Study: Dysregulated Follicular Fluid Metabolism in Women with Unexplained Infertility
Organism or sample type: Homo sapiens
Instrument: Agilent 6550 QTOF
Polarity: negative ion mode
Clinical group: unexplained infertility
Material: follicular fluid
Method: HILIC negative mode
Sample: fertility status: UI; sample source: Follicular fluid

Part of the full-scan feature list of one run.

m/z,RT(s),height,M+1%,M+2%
507.5563,672,5.9e2,-,-
168.8314,672,5.1e2,-,-
526.0587,672,4.7e2,-,-
363.1357,672,4.5e2,-,-
438.0784,672,4.5e2,-,-
234.9838,672,3.9e2,-,-
203.8266,672,3.8e2,-,-
504.0664,672,3.6e2,-,-
343.0648,672,3.5e2,-,-
367.0814,673,8.3e2,-,-
292.0981,673,4.8e2,-,-
283.0383,673,4.3e2,-,-
135.0445,673,3.6e2,-,-
386.1435,673,3.1e2,-,-
273.0326,674,9.2e2,-,-
126.0242,674,7.2e2,-,-
428.0642,674,4.9e2,62,-
424.0856,674,4.7e2,-,-
394.0968,674,4.3e2,-,-
314.8985,674,2.9e2,-,-
132.9929,680,1.0e3,-,-
237.9106,680,4.5e2,-,-
525.5656,680,4.1e2,-,-
351.0870,682,7.3e2,-,-
221.0617,682,7.1e2,-,-
510.0570,682,5.4e2,-,-
281.0559,682,4.5e2,-,-
177.0362,683,1.5e3,-,-
333.0986,683,6.7e2,-,-
164.0314,683,5.0e2,-,-
360.1019,683,4.9e2,-,-
119.0310,683,4.7e2,-,-
220.1420,683,3.8e2,-,-
332.0659,683,3.8e2,-,-
156.9394,684,1.5e3,-,-
488.1585,684,5.8e2,-,-
126.0206,684,4.7e2,-,-
126.9015,684,4.6e2,-,-
314.0263,684,4.4e2,-,-
229.1146,684,3.8e2,-,-
